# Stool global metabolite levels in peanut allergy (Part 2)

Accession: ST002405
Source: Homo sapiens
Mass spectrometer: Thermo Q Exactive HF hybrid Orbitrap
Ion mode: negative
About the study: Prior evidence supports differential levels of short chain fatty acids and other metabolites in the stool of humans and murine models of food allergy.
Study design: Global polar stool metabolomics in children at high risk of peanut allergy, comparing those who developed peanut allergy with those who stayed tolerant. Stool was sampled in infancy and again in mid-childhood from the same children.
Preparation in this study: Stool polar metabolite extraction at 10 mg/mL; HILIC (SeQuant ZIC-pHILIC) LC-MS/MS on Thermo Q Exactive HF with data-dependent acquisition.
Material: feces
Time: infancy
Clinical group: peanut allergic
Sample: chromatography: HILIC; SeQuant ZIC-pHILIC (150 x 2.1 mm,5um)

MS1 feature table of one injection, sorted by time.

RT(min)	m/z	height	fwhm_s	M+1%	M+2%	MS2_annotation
0.08	174.985	5.8e5	7	-	-
0.08	207.051	5.5e5	7	5	-
0.08	89.039	5.2e5	7	-	-
0.08	89.009	5.1e5	6	-	-
0.10	91.003	4.3e6	15	1	-
0.12	130.086	6.3e6	7	3	-
0.12	116.071	4.2e6	7	2	-
0.12	176.071	3.4e6	4	6	-
0.12	161.045	1.4e6	9	4	-
0.12	125.035	7.5e5	9	-	-
0.12	89.008	5.2e5	13	-	-
0.14	88.039	3.3e6	9	1	-
0.14	111.019	3.3e6	12	-	-
0.14	87.044	2.3e6	12	1	2
0.14	101.060	1.6e6	12	-	-
0.14	84.008	1.4e6	8	1	-
0.14	73.028	7.6e5	14	1	-
0.14	102.055	5.2e5	6	-	-
0.14	115.076	5.0e5	21	-	-
0.14	114.055	4.2e5	11	-	-
0.16	157.123	5.8e5	44	7	-
0.16	91.039	5.4e5	12	-	-
0.16	143.107	4.2e5	52	7	-
0.40	233.166	1.5e6	161	9	-
1.38	93.033	4.3e5	159	-	-
1.49	91.021	2.5e6	198	-	-
2.20	144.975	7.3e5	151	-	-
2.20	166.054	5.5e5	149	-	-
2.22	146.965	6.5e5	144	-	-
2.22	188.939	5.1e5	136	1	1
2.24	94.980	1.6e6	194	-	-
2.24	100.985	1.1e6	155	-	-
2.24	166.957	3.1e5	142	2	-
2.69	219.175	1.3e6	178	11	-
2.69	465.304	6.1e5	12	23	3
2.76	339.200	1.5e6	12	12	3
2.76	280.125	6.9e5	15	27	-
2.76	307.130	4.0e5	14	30	-
2.79	325.184	6.8e6	13	15	3	C18H29O3S-
2.79	283.264	1.3e6	15	13	-
2.79	288.122	1.1e6	12	-	-
2.79	287.114	3.3e5	13	31	-
2.81	311.169	1.2e7	14	18	3	C11-LAS, C17H28O3S [M-H]-
2.81	297.153	6.9e6	14	13	3
2.81	294.104	2.0e6	14	21	-
2.81	248.125	3.6e5	15	24	-
2.84	281.249	1.9e6	14	13	-
2.84	277.146	4.1e5	15	32	-
2.84	308.138	4.0e5	17	28	-
2.84	241.117	3.3e5	17	24	-
2.87	302.101	2.0e6	15	21	-
2.87	255.233	1.9e6	15	11	-
2.87	513.289	9.5e5	17	29	-
2.87	267.151	5.9e5	15	33	-
2.87	279.233	5.7e5	15	15	-
2.87	497.295	3.9e5	17	30	-
2.87	315.127	3.0e5	18	-	-
2.89	611.290	6.0e5	17	33	-
2.89	295.112	4.9e5	15	27	-
2.89	279.614	4.1e5	15	27	-
2.91	241.217	1.8e6	14	10	-
2.91	299.259	1.4e6	13	-	-
2.91	296.119	9.4e5	15	23	-
2.91	336.159	3.1e5	17	47	-
2.94	515.305	3.2e6	14	24	3
2.94	297.244	2.3e6	13	11	-
2.94	257.176	1.8e6	12	8	-
2.94	295.228	6.4e5	13	17	-
2.94	256.123	3.5e5	15	33	-
2.97	299.202	8.5e5	14	19	-
2.97	271.228	7.6e5	14	14	-
2.97	199.170	6.5e5	12	10	-
2.97	543.297	4.9e5	14	28	-
2.97	249.115	4.0e5	15	27	-
2.97	274.141	3.9e5	15	29	-
2.97	285.144	3.6e5	15	28	-
2.99	226.112	2.0e7	17	27	-
2.99	238.077	4.7e6	14	17	-
2.99	453.232	1.2e6	15	20	-
2.99	427.180	6.7e5	14	19	-
2.99	227.110	6.5e5	15	20	-
2.99	413.200	4.9e5	14	20	-
2.99	355.167	4.0e5	15	-	-
2.99	316.135	3.2e5	28	30	-
3.01	313.239	6.6e5	15	15	-
3.01	233.120	6.1e5	16	22	-
3.01	315.254	5.5e5	16	17	-
3.01	529.284	5.1e5	16	41	-
3.01	345.119	5.0e5	17	-	-
3.06	227.120	2.8e6	15	19	-
3.06	213.086	1.3e6	12	18	-
3.09	261.115	2.8e6	14	21	-
3.09	531.300	1.9e6	14	20	3
3.09	225.104	1.9e6	17	21	-
3.09	255.133	1.2e6	15	23	-
3.09	297.127	7.4e5	20	27	-
3.09	627.284	5.8e5	17	30	6
3.09	327.127	5.6e5	11	15	-
3.09	294.650	4.5e5	13	19	-
3.09	545.312	4.3e5	15	32	-
3.09	429.195	4.2e5	20	22	-
3.09	263.023	4.0e5	11	-	-
3.09	171.139	3.2e5	15	-	-
3.12	120.996	8.9e5	13	-	-
3.14	157.123	5.5e5	13	8	-
3.20	213.104	1.5e6	13	17	-
3.22	275.149	3.4e6	16	22	-
3.22	179.071	2.2e6	12	7	-	C10H11O3-
3.22	283.146	2.1e6	16	4	-
3.22	245.067	1.2e6	12	-	-
3.22	305.119	9.6e5	15	18	-
3.22	187.088	6.2e5	15	15	-
3.22	243.115	5.8e5	13	26	-
3.22	312.131	5.2e5	21	37	-
3.22	293.140	5.1e5	18	27	-
3.25	389.270	6.6e6	14	20	-
3.25	233.102	1.7e6	27	17	-
3.25	329.234	1.7e6	12	13	-
3.25	282.138	1.1e6	22	25	-
3.25	271.028	8.9e5	10	8	-
3.25	329.143	7.7e5	11	16	-
3.25	263.131	7.6e5	14	25	-
3.25	227.129	6.3e5	10	9	-
3.25	353.117	6.2e5	25	32	-
3.25	143.107	3.5e5	16	-	-
3.28	191.071	1.2e7	12	10	-
3.28	252.573	5.5e5	13	20	-
3.28	211.145	4.3e5	14	9	-
3.33	212.096	6.6e5	14	25	-
3.36	246.075	3.0e6	26	15	-
3.36	445.190	5.3e5	14	20	-
3.39	253.065	6.4e6	10	-	-
3.39	449.327	9.1e5	18	29	-
3.39	253.566	8.9e5	10	-	-
3.39	200.129	7.7e5	8	10	-
3.39	443.174	6.1e5	12	22	-
3.39	247.083	5.8e5	10	27	-
3.39	403.249	5.4e5	16	24	-
3.39	153.019	5.2e5	10	-	-
3.39	305.124	4.7e5	16	41	-
3.39	224.061	4.5e5	16	18	-
3.39	254.062	3.5e5	8	36	-
3.42	234.110	6.2e7	13	28	-
3.42	151.039	3.9e7	11	6	-
3.42	391.286	2.8e7	12	20	2
3.42	295.156	1.5e7	11	30	-
3.42	469.226	3.2e6	11	21	-
3.42	591.319	2.6e6	11	34	7	C33H43N4O6-
3.42	231.051	9.1e5	10	17	-
3.42	93.033	5.2e5	12	-	-
3.42	437.124	3.8e5	11	32	-
3.42	194.988	3.6e5	9	-	-
3.42	463.306	3.1e5	23	-	-
3.45	199.076	1.9e7	13	10	-
3.45	199.070	1.2e7	11	15	-
3.45	294.148	5.7e6	11	34	-
3.45	399.148	4.2e6	11	16	5
3.45	243.171	1.7e6	10	13	-
3.45	220.097	1.1e6	10	-	-
3.45	239.128	9.9e5	10	11	-
3.45	241.046	8.9e5	11	37	-
3.45	164.977	8.8e5	9	-	-
3.45	287.023	8.1e5	17	-	-
3.45	269.112	7.8e5	15	35	-
3.45	451.343	6.6e5	15	28	-
3.45	234.081	6.0e5	12	-	-
3.45	234.174	5.5e5	13	26	-
3.45	435.311	4.5e5	13	-	-
3.45	262.620	4.2e5	14	45	-
3.45	242.044	4.1e5	9	-	-
3.45	483.100	3.5e5	11	-	-
3.45	227.071	3.3e5	11	-	-
3.48	589.303	2.4e6	13	37	-
3.48	221.101	1.0e6	17	31	-
3.48	465.322	6.5e5	16	30	-
3.48	163.104	6.2e5	10	-	-
3.48	211.060	5.5e5	10	-	-
3.48	487.343	4.5e5	16	-	-
3.48	320.128	4.4e5	15	43	-
3.48	218.085	4.3e5	8	-	-
3.48	481.316	3.6e5	17	52	-
3.52	235.117	2.7e8	10	28	-
3.52	405.265	3.7e7	8	18	-
3.52	471.242	2.0e7	8	17	3
3.52	207.066	1.5e7	12	6	-	C11H11O4-
3.52	236.115	9.8e6	8	22	-
3.52	214.094	1.4e6	10	23	-
3.52	283.648	5.3e5	14	-	-
3.52	285.171	4.4e5	10	-	-
3.52	533.242	4.3e5	10	-	-
3.52	501.322	4.3e5	17	-	-
3.52	327.217	4.2e5	14	-	-
3.52	192.062	3.9e5	12	-	-
3.52	175.097	3.3e5	10	-	-
3.55	112.984	3.3e8	13	1	-
3.55	407.280	9.4e7	10	20	2
3.55	68.995	8.6e6	6	-	-
3.55	174.985	8.3e6	12	-	-
3.55	182.045	6.0e6	10	4	-
3.55	161.081	5.9e6	8	-	-
